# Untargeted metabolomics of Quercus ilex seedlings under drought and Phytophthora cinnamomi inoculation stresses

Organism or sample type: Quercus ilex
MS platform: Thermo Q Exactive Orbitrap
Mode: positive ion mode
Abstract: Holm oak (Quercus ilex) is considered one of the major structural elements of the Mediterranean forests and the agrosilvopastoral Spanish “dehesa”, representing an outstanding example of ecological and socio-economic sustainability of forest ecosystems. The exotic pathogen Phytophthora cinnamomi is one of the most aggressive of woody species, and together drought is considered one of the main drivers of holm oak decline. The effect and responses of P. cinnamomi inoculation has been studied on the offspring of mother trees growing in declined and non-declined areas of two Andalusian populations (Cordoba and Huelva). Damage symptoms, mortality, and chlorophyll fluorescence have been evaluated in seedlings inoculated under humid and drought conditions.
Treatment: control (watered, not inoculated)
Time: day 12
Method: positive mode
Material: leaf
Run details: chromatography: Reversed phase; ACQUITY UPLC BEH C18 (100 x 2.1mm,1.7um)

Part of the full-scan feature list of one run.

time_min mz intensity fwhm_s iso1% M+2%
4.50 425.1413 4.2e6 4 20 -
4.50 511.1779 4.1e6 5 24 -
4.50 147.0438 2.5e6 4 - -
4.50 293.1468 2.4e6 6 14 -
4.50 522.1966 2.1e6 5 26 -
4.50 506.2229 2.0e6 5 26 -
4.50 438.1025 1.7e6 3 - -
4.50 237.1092 1.4e6 3 - -
4.50 339.1070 1.2e6 3 - -
4.52 411.1256 4.7e6 4 18 -
4.52 227.1250 4.4e6 3 - -
4.52 169.0493 3.1e6 4 - -
4.52 402.2117 2.7e6 3 - -
4.52 547.1415 1.8e6 2 - -
4.52 438.1388 1.8e6 3 - -
4.52 195.1016 1.7e6 3 - -
4.52 177.0908 1.5e6 3 - -
4.52 271.1649 1.5e6 6 - -
4.52 507.1678 1.4e6 4 21 -
4.52 267.0859 1.3e6 4 - -
4.52 295.0785 1.1e6 3 - -
4.52 325.1730 1.1e6 6 - -
4.53 211.1301 3.4e6 3 - -
4.53 515.1865 2.4e6 3 - -
4.53 171.1376 1.4e6 4 - -
4.53 121.0646 1.4e6 7 - -
4.53 367.0784 1.3e6 3 - -
4.53 467.1517 1.1e6 4 - -
4.54 384.1282 2.6e6 2 - -
4.54 371.1664 2.3e6 7 18 -
4.54 405.1362 1.7e6 4 - -
4.54 432.1280 1.3e6 4 - -
4.54 409.1109 1.2e6 3 - -
4.54 427.1931 1.2e6 4 - -
4.54 373.1828 1.2e6 4 - -
4.54 115.0752 1.0e6 7 - -
4.54 537.1786 1.0e6 4 - -
4.56 193.0858 6.3e6 6 11 -
4.56 305.0652 2.4e6 3 - -
4.56 505.2247 2.0e6 3 - -
4.56 605.2196 1.9e6 4 27 -
4.56 387.1619 1.9e6 4 - -
4.56 161.0595 1.3e6 6 - -
4.56 325.1389 1.2e6 3 - -
4.57 335.1331 5.8e6 4 14 -
4.57 249.1118 5.8e6 3 16 -
4.57 145.0857 4.1e6 4 - -
4.57 398.2014 3.4e6 4 - -
4.57 349.1487 3.2e6 3 - -
4.57 265.1406 2.9e6 4 - -
4.57 409.1826 2.1e6 3 - -
4.57 363.1433 2.1e6 3 - -
4.57 391.1381 1.9e6 7 18 -
4.57 565.1882 1.7e6 3 - -
4.57 191.0911 1.6e6 4 - -
4.57 600.2642 1.5e6 3 - -
4.58 197.1171 4.5e6 3 - -
4.58 408.1283 3.8e6 3 - -
4.58 389.1776 2.7e6 5 19 -
4.58 189.1271 2.5e6 4 - -
4.58 217.0380 2.1e6 3 - -
4.58 155.0675 1.7e6 3 - -
4.58 249.0642 1.7e6 3 - -
4.60 471.2066 9.7e6 3 21 6
4.60 521.1833 7.0e6 3 - -
4.60 405.1725 2.8e6 5 17 -
4.60 499.2014 1.8e6 3 - -
4.60 488.2330 1.5e6 4 - -
4.60 255.0802 1.2e6 3 - -
4.60 207.0987 1.2e6 4 - -
4.60 397.1464 1.2e6 3 - -
4.60 392.1908 1.1e6 3 - -
4.61 295.1624 1.2e6 3 - -
4.62 153.1271 9.0e6 4 9 -
4.62 211.1301 5.7e6 3 - -
4.62 362.2408 2.3e6 3 - -
4.62 375.1618 2.1e6 4 - -
4.62 340.2589 1.6e6 3 - -
4.64 523.1989 8.3e6 3 22 -
4.64 187.1325 7.2e6 4 11 -
4.64 549.1935 4.8e6 4 - -
4.64 469.1672 4.4e6 3 23 -
4.64 427.1565 3.7e6 3 - -
4.64 403.1568 2.9e6 4 16 -
4.64 171.1013 2.4e6 3 - -
4.64 347.1483 2.2e6 4 - -
4.64 545.1990 1.9e6 3 - -
4.64 250.2009 1.9e6 3 - -
4.64 540.2437 1.8e6 3 - -
4.64 203.1274 1.5e6 3 - -
4.64 153.0907 1.4e6 4 - -
4.64 469.1313 1.1e6 3 - -
4.64 501.2167 1.0e6 3 - -
4.64 731.1597 1.0e6 3 - -
4.65 164.9842 2.2e6 138 - -
4.67 165.0907 9.0e6 4 12 -
4.67 137.0594 7.0e6 3 10 -
4.67 123.0438 4.0e6 4 - -
4.67 183.1013 3.5e6 3 - -
4.67 274.1644 3.0e6 3 - -
4.67 133.0645 2.6e6 3 - -
4.67 353.1564 2.2e6 3 - -
4.67 203.0674 2.0e6 4 - -
4.67 91.0388 1.9e6 373 - -
4.67 181.0856 1.9e6 4 - -
4.67 105.0697 1.3e6 8 - -
4.67 211.0963 1.1e6 4 - -
4.67 348.2010 1.1e6 3 - -
4.68 213.1118 7.8e6 3 11 -
4.68 151.1115 6.4e6 3 11 -
4.68 169.1220 4.6e6 7 9 -
4.68 133.1009 2.8e6 8 11 -
4.68 258.1695 2.7e6 3 - -
4.68 407.2621 2.5e6 3 - -
4.68 235.0936 2.2e6 3 - -
4.68 204.1591 1.6e6 3 - -
4.68 215.1248 1.4e6 4 - -
4.68 359.1693 1.2e6 3 - -
4.69 126.0911 5.4e6 3 - -
4.69 467.1515 4.2e6 4 - -
4.69 505.1881 3.5e6 3 - -
4.69 563.1727 1.4e6 7 29 -
4.71 163.0750 5.5e6 10 11 -
4.71 565.1883 3.7e6 3 - -
4.71 363.1431 3.5e6 3 - -
4.71 362.1227 3.0e6 3 - -
4.71 135.1165 2.9e6 5 - -
4.71 131.0489 2.8e6 5 - -
4.71 161.1321 2.5e6 4 - -
4.71 388.2532 2.3e6 3 - -
4.71 393.2087 2.1e6 2 - -
4.71 277.1042 1.9e6 3 - -
4.71 545.1830 1.8e6 4 - -
4.71 223.0936 1.6e6 4 - -
4.71 95.0853 1.2e6 4 - -
4.71 503.2089 1.1e6 4 - -
4.72 167.1063 6.2e6 4 11 -
4.72 149.0958 4.5e6 4 10 -
4.72 107.0853 2.3e6 7 - -
4.72 163.1114 2.1e6 4 - -
4.72 227.1636 1.7e6 5 - -
4.72 295.1148 1.6e6 3 - -
4.72 155.0700 1.3e6 3 - -
4.72 125.0959 1.2e6 5 - -
4.72 173.1169 1.2e6 3 - -
4.72 195.1377 1.1e6 4 - -
4.72 431.1880 1.0e6 4 - -
4.73 373.1463 9.4e6 3 15 -
4.73 87.0803 6.2e6 95 - -
4.73 549.1935 4.5e6 5 27 8
4.73 231.0648 3.5e6 3 - -
4.73 248.1852 2.0e6 4 - -
4.73 368.1909 1.5e6 3 - -
4.73 199.0964 1.5e6 3 - -
4.73 288.2164 1.3e6 4 - -
4.73 402.1650 1.2e6 4 - -
4.73 260.1852 1.2e6 5 - -
4.73 193.0493 1.0e6 5 - -
4.75 287.1485 8.9e6 4 14 -
4.75 404.2272 7.7e6 4 23 -
4.75 123.1166 6.6e6 4 9 -
4.75 239.1637 5.3e6 4 - -
4.75 165.0543 5.1e6 3 - -
4.75 432.2584 4.3e6 5 20 -
4.75 147.0438 3.7e6 5 - -
4.75 265.1408 3.5e6 5 13 -
4.75 121.1009 3.0e6 6 13 -
4.75 213.0774 3.0e6 4 - -
4.75 145.1009 2.8e6 3 - -
4.75 440.1121 2.4e6 4 26 -
4.75 356.2537 2.2e6 4 18 -
4.75 369.1901 2.0e6 5 21 -
4.75 171.1165 1.9e6 3 - -
4.75 410.2618 1.8e6 4 21 -
4.75 119.0853 1.8e6 7 - -
4.75 191.1426 1.6e6 6 - -
4.75 267.1562 1.6e6 7 - -
4.75 358.1489 1.6e6 3 - -
4.75 406.1745 1.5e6 3 - -
4.75 378.2357 1.4e6 5 - -
4.75 466.2273 1.3e6 4 - -
4.75 425.1565 1.2e6 5 - -
4.75 229.0904 1.2e6 3 - -
4.76 449.1622 8.1e6 3 20 -
4.76 153.1271 5.1e6 4 11 -
4.76 465.0655 4.6e6 3 21 -
4.76 147.1166 4.3e6 4 - -
4.76 425.1412 4.1e6 3 - -
4.76 211.1299 3.7e6 4 - -
4.76 205.0832 3.4e6 3 - -
4.76 329.1200 2.6e6 3 - -
4.76 183.1014 2.5e6 4 - -
4.76 307.1383 2.2e6 3 - -
4.76 387.1619 2.1e6 4 - -
4.76 203.1275 2.0e6 3 - -
4.76 458.2224 1.8e6 3 - -
4.76 487.0475 1.4e6 4 - -
4.76 228.1591 1.4e6 3 - -
4.76 222.0827 1.3e6 4 - -
4.76 178.0859 1.1e6 3 - -
